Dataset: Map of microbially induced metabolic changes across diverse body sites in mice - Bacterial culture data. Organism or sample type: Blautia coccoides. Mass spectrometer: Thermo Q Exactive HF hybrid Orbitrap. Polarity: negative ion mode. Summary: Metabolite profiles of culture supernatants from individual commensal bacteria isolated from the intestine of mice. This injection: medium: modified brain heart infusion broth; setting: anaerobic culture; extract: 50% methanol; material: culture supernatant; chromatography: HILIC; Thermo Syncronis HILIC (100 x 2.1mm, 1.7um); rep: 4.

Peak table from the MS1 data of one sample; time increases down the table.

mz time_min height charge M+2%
459.244 8.11 1.3e4 - -
174.076 8.13 6.1e4 - -
198.049 8.13 5.9e4 - -
574.222 8.13 3.1e4 - -
574.253 8.13 2.2e4 - -
308.124 8.13 1.4e4 - -
508.239 8.13 1.3e4 - -
279.097 8.13 1.1e4 - -
293.113 8.14 7.6e4 - -
360.187 8.14 6.3e4 - -
435.198 8.14 6.2e4 - -
505.195 8.14 5.3e4 - -
406.192 8.14 4.0e4 1 -
146.923 8.14 3.5e4 - -
242.125 8.14 2.5e4 - -
277.085 8.14 2.4e4 - -
326.132 8.14 2.4e4 - -
598.214 8.14 2.3e4 - -
364.161 8.14 1.9e4 - -
704.357 8.14 1.9e4 - -
403.218 8.14 1.7e4 - -
387.187 8.14 1.6e4 - -
526.213 8.14 1.4e4 - -
300.155 8.14 1.4e4 - -
572.112 8.14 1.3e4 - -
403.164 8.14 1.2e4 - -
346.160 8.15 9.3e4 1 -
187.108 8.15 8.2e4 - -
373.171 8.15 4.8e4 - -
312.116 8.15 4.1e4 - -
309.108 8.15 3.9e4 - -
642.287 8.15 2.6e4 - -
275.069 8.15 2.3e4 - -
306.111 8.15 2.1e4 - -
191.049 8.15 2.0e4 - -
389.202 8.15 1.7e4 - -
475.221 8.15 1.4e4 - -
386.203 8.15 1.3e4 - -
289.139 8.15 1.1e4 - -
640.329 8.16 8.0e4 1 -
306.093 8.16 5.3e4 - -
360.176 8.16 2.3e4 1 -
383.203 8.16 2.3e4 - -
477.281 8.16 1.9e4 1 -
342.127 8.16 1.4e4 - -
300.191 8.16 1.3e4 - -
352.150 8.16 1.1e4 - -
216.048 8.18 6.6e4 - -
348.122 8.18 3.7e4 - -
421.181 8.18 3.5e4 1 -
144.027 8.18 3.1e4 - -
240.009 8.18 1.9e4 - -
292.139 8.18 1.9e4 - -
72.009 8.18 1.8e4 - -
211.033 8.18 1.6e4 - -
84.009 8.18 1.6e4 - -
457.228 8.18 1.6e4 - -
187.996 8.18 1.6e4 - -
385.135 8.18 1.5e4 - -
105.032 8.18 1.1e4 - -
187.072 8.19 4.2e4 - -
575.336 8.19 2.3e4 - -
114.019 8.19 1.6e4 - -
470.260 8.19 1.6e4 - -
160.061 8.19 1.4e4 - -
248.904 8.19 1.4e4 - -
366.213 8.19 1.2e4 - -
216.098 8.20 7.2e4 - -
230.113 8.20 6.5e4 - -
374.155 8.20 4.7e4 1 -
375.187 8.20 4.1e4 1 -
113.035 8.20 2.4e4 - -
359.192 8.20 2.3e4 - -
273.108 8.20 1.8e4 - -
445.228 8.20 1.8e4 - -
372.137 8.20 1.6e4 - -
213.048 8.20 1.5e4 - -
398.203 8.20 1.2e4 - -
256.129 8.22 9.8e4 - -
227.064 8.22 8.9e4 - -
355.197 8.22 8.0e4 1 -
560.237 8.22 7.7e4 1 -
271.090 8.22 4.1e4 - -
199.033 8.22 2.5e4 - -
182.056 8.22 2.5e4 - -
566.256 8.22 1.8e4 - -
343.124 8.22 1.5e4 - -
452.249 8.22 1.3e4 - -
412.218 8.23 5.5e4 1 10
302.134 8.23 5.4e4 1 -
435.187 8.23 5.1e4 1 -
594.250 8.23 4.8e4 - -
379.170 8.23 4.4e4 1 -
704.306 8.23 3.8e4 1 -
576.268 8.23 2.6e4 - -
494.221 8.23 2.1e4 - -
366.129 8.23 1.9e4 - -
337.150 8.23 1.7e4 - -
308.124 8.24 7.8e4 - -
642.321 8.24 1.6e4 1 -
415.218 8.24 1.3e4 - -
148.061 8.24 1.2e4 - -
419.213 8.24 1.1e4 - -
318.165 8.25 8.7e4 - -
388.171 8.25 4.2e4 - -
173.056 8.25 2.7e4 - -
502.773 8.25 2.2e4 2 -
257.074 8.25 2.0e4 - -
498.255 8.25 1.8e4 - -
372.187 8.25 1.7e4 - -
477.281 8.27 3.8e4 1 -
740.321 8.27 1.5e4 1 -
224.077 8.27 1.5e4 - -
178.071 8.27 1.4e4 - -
230.113 8.28 8.5e4 - -
323.027 8.28 7.7e4 1 -
332.145 8.28 6.7e4 - -
331.161 8.28 5.6e4 1 -
132.867 8.28 5.5e4 - -
569.292 8.28 4.9e4 1 -
484.239 8.28 4.0e4 1 -
171.077 8.28 3.4e4 - -
134.864 8.28 3.3e4 - -
300.119 8.28 2.3e4 - -
420.197 8.28 2.1e4 - -
134.865 8.28 1.9e4 - -
270.119 8.28 1.6e4 - -
181.071 8.28 1.6e4 - -
167.996 8.28 1.5e4 - -
510.216 8.28 1.3e4 - -
358.172 8.28 1.2e4 - -
511.265 8.29 3.2e4 1 -
573.265 8.29 1.6e4 - -
180.899 8.30 9.8e4 - -
172.867 8.30 7.7e4 - -
136.909 8.30 5.8e4 - -
380.229 8.30 4.7e4 1 -
182.896 8.30 2.9e4 - -
318.129 8.30 2.1e4 - -
191.928 8.30 1.4e4 - -
517.213 8.30 1.2e4 - -
174.864 8.30 1.1e4 - -
315.080 8.31 9.8e4 - -
301.150 8.31 9.1e4 - -
164.835 8.31 8.9e4 - -
232.931 8.31 7.2e4 - -
236.014 8.31 5.9e4 - -
258.914 8.31 5.7e4 - -
406.181 8.31 5.5e4 1 -
560.255 8.31 5.5e4 1 -
514.249 8.31 5.0e4 - -
390.868 8.31 4.7e4 - -
362.874 8.31 4.3e4 - -
302.134 8.31 4.1e4 - -
165.018 8.31 3.7e4 - -
349.865 8.31 3.5e4 - -
326.828 8.31 3.4e4 3 -
229.936 8.31 3.0e4 - -
92.920 8.31 2.9e4 - -
317.019 8.31 2.9e4 - -
299.918 8.31 2.9e4 - -
309.108 8.31 2.8e4 - -
338.857 8.31 2.6e4 - -
326.902 8.31 2.3e4 - -
431.150 8.31 2.3e4 - -
407.165 8.31 2.2e4 - -
171.910 8.31 2.1e4 - -
189.931 8.31 2.1e4 - -
340.197 8.31 2.0e4 - -
566.256 8.31 2.0e4 - -
404.844 8.31 1.9e4 - -
245.113 8.31 1.9e4 - -
138.906 8.31 1.8e4 - -
296.064 8.31 1.8e4 - -
361.171 8.31 1.8e4 - -
417.197 8.31 1.7e4 - -
230.006 8.31 1.6e4 - -
399.271 8.31 1.5e4 - -
645.307 8.31 1.5e4 - -
187.006 8.31 1.4e4 - -
130.874 8.31 1.3e4 - -
339.836 8.31 1.3e4 - -
259.129 8.31 1.3e4 - -
251.988 8.31 1.2e4 - -
177.022 8.31 1.2e4 - -
263.069 8.31 1.1e4 - -
158.846 8.31 1.1e4 - -
373.171 8.33 7.2e4 1 -
245.042 8.33 7.1e4 - -
188.103 8.33 3.2e4 - -
371.192 8.33 3.0e4 - -
501.229 8.33 2.4e4 - -
405.197 8.33 2.3e4 - -
500.234 8.33 2.1e4 - -
299.135 8.33 1.7e4 - -
445.192 8.33 1.3e4 - -
335.144 8.33 1.2e4 - -
685.316 8.34 1.0e5 2 -
202.082 8.34 4.1e4 - -
716.344 8.34 3.9e4 - -
502.213 8.34 3.8e4 - -
274.140 8.34 3.6e4 - -
173.092 8.34 3.2e4 - -
244.986 8.34 2.6e4 - -
489.200 8.34 1.9e4 - -
663.299 8.34 1.8e4 - -
458.224 8.34 1.5e4 - -
365.155 8.34 1.5e4 - -
405.249 8.34 1.5e4 - -
101.072 8.34 1.4e4 - -
428.213 8.35 6.5e4 - -
604.245 8.35 6.1e4 1 -
304.150 8.35 5.5e4 - -
287.135 8.35 4.1e4 - -
213.048 8.35 3.1e4 - -
431.176 8.35 3.1e4 - -
413.163 8.35 2.4e4 - -
336.130 8.35 1.6e4 - -
272.124 8.35 1.2e4 - -
416.213 8.35 1.1e4 - -
371.265 8.36 9.6e4 1 -
546.732 8.36 9.1e4 - -
628.307 8.36 4.2e4 1 -
573.250 8.36 3.7e4 - -
572.266 8.36 1.9e4 - -
423.234 8.36 1.4e4 - -
457.192 8.36 1.3e4 - -
174.088 8.38 9.4e4 - -
131.082 8.38 4.4e4 - -
613.263 8.38 4.0e4 1 -
252.145 8.38 2.8e4 - -
355.172 8.38 1.7e4 - -
131.046 8.39 1.1e5 - -
243.059 8.39 7.7e4 - -
323.027 8.39 4.8e4 - -
385.255 8.39 3.7e4 1 -
145.098 8.39 3.4e4 - -
290.134 8.39 3.2e4 - -
618.260 8.39 3.2e4 - -
306.093 8.39 3.1e4 1 -
547.224 8.39 1.9e4 - -
463.265 8.39 1.8e4 - -
478.677 8.39 1.7e4 - -
335.132 8.39 1.3e4 - -
317.145 8.39 1.2e4 - -
232.093 8.40 4.7e4 - -
566.748 8.40 4.5e4 2 -
157.011 8.40 2.4e4 - -
188.103 8.40 1.9e4 - -
288.119 8.40 1.7e4 - -
586.282 8.41 7.6e4 - -
461.187 8.41 5.7e4 1 -
660.308 8.41 4.1e4 1 -
327.166 8.41 3.7e4 - -
346.054 8.41 3.6e4 - -
318.129 8.41 2.6e4 - -
391.233 8.41 2.3e4 - -
429.197 8.41 1.5e4 - -
119.924 8.41 1.5e4 - -
519.240 8.41 1.4e4 - -
273.069 8.41 1.3e4 - -
529.260 8.41 1.3e4 - -
262.019 8.41 1.2e4 - -
630.305 8.43 4.5e4 - -
276.119 8.43 4.1e4 1 -
559.268 8.43 3.9e4 - -
171.006 8.43 2.9e4 - -
511.322 8.43 2.8e4 - -
389.221 8.43 2.4e4 - -
360.140 8.43 1.2e4 - -
550.213 8.44 9.8e4 1 -
746.352 8.44 9.5e4 1 -
403.181 8.44 8.0e4 1 -
332.145 8.44 7.7e4 - -
172.946 8.44 2.5e4 - -
676.303 8.44 2.2e4 - -
358.172 8.44 1.8e4 - -
421.244 8.44 1.2e4 - -
203.066 8.45 8.0e4 1 -
210.087 8.45 3.9e4 - -
419.176 8.45 1.8e4 - -
428.286 8.45 1.2e4 - -
246.108 8.47 8.7e4 1 -
260.087 8.47 7.3e4 - -
464.122 8.47 7.1e4 - -
202.082 8.47 5.9e4 - -
722.297 8.47 4.5e4 - -
432.184 8.47 4.2e4 - -
365.194 8.47 4.0e4 1 -
435.234 8.47 3.6e4 - -
373.171 8.47 3.3e4 - -
488.198 8.47 2.6e4 1 -
304.113 8.47 2.2e4 - -
306.075 8.47 2.1e4 - -
487.214 8.48 7.8e4 - -
346.124 8.48 4.4e4 - -
460.203 8.48 3.8e4 - -
385.171 8.48 3.5e4 - -
433.192 8.48 3.0e4 - -
132.867 8.48 2.1e4 - -
189.051 8.48 2.1e4 - -
465.244 8.48 2.0e4 - -
414.270 8.48 1.8e4 - -
306.129 8.48 1.7e4 - -
367.070 8.48 1.7e4 - -
454.301 8.48 1.5e4 - -
326.182 8.48 1.1e4 - -
253.129 8.49 9.3e4 - -
547.224 8.49 7.6e4 - -
414.197 8.49 7.5e4 - -
544.224 8.49 3.2e4 - -
320.171 8.49 3.1e4 - -
357.176 8.49 3.0e4 - -
275.087 8.49 2.7e4 - -
357.224 8.49 2.7e4 - -
526.249 8.49 2.5e4 1 -
355.233 8.49 1.4e4 - -
375.205 8.49 1.3e4 - -
486.291 8.49 1.1e4 - -
191.066 8.50 1.1e5 - -
219.061 8.50 9.8e4 - -
311.036 8.50 9.5e4 1 8
373.207 8.50 7.8e4 - -
368.192 8.50 7.6e4 - -
324.166 8.50 6.8e4 1 -
352.197 8.50 4.9e4 - -
262.103 8.50 2.7e4 - -
587.266 8.50 2.1e4 - -
273.119 8.50 2.0e4 - -
431.179 8.50 1.9e4 - -
543.240 8.50 1.6e4 - -
691.232 8.50 1.2e4 - -
343.161 8.50 1.2e4 - -
271.129 8.50 1.1e4 - -
88.040 8.52 9.7e4 - -
259.103 8.52 9.5e4 - -
329.218 8.52 7.2e4 1 -
292.165 8.52 6.2e4 - -
341.145 8.52 2.5e4 - -
200.017 8.52 1.6e4 - -
188.949 8.52 1.5e4 - -
115.003 8.52 1.3e4 - -
201.124 8.52 1.2e4 - -
343.233 8.53 5.2e4 - -
396.187 8.53 4.9e4 - -
218.077 8.53 4.2e4 - -
429.197 8.53 3.5e4 - -
292.114 8.53 3.0e4 - -
433.156 8.53 2.7e4 - -
343.208 8.53 2.5e4 1 -
594.250 8.53 2.5e4 - -
188.067 8.53 2.2e4 - -
329.145 8.53 1.4e4 - -
257.124 8.54 7.4e4 1 -
346.054 8.54 6.1e4 1 -
559.234 8.54 5.2e4 1 -
238.993 8.54 2.9e4 - -
453.208 8.54 1.9e4 - -
387.234 8.54 1.6e4 - -
78.959 8.55 4.8e4 - -
136.891 8.55 4.2e4 - -
171.910 8.55 3.1e4 - -
290.098 8.55 2.8e4 - -
165.019 8.55 2.8e4 - -
236.022 8.55 2.5e4 - -
543.687 8.55 2.5e4 - -
298.151 8.55 1.5e4 - -
549.277 8.55 1.5e4 - -
135.894 8.55 1.5e4 - -
472.275 8.55 1.2e4 - -
274.103 8.55 1.2e4 - -
337.124 8.55 1.2e4 - -
272.171 8.57 1.0e5 - -
359.228 8.57 7.9e4 1 -
423.161 8.57 5.8e4 2 -
310.151 8.57 3.8e4 1 -
415.229 8.57 3.0e4 - -
215.066 8.57 2.5e4 - -
515.263 8.57 2.5e4 - -
381.187 8.57 1.7e4 - -
331.124 8.57 1.6e4 - -
281.026 8.57 1.5e4 - -
673.266 8.58 9.9e4 1 -
373.190 8.58 4.9e4 - -
276.137 8.58 4.9e4 - -
420.233 8.58 3.9e4 1 -
333.140 8.58 3.6e4 - -
688.349 8.58 3.5e4 - -
373.219 8.58 2.5e4 - -
344.156 8.58 2.4e4 - -
451.229 8.58 2.2e4 - -
698.309 8.58 1.6e4 - -
257.065 8.59 4.8e4 - -
114.949 8.59 3.6e4 - -
261.071 8.59 3.0e4 - -
369.196 8.59 3.0e4 - -
200.934 8.59 2.2e4 - -
400.229 8.59 2.2e4 - -
289.114 8.59 2.1e4 - -
100.952 8.59 1.6e4 - -
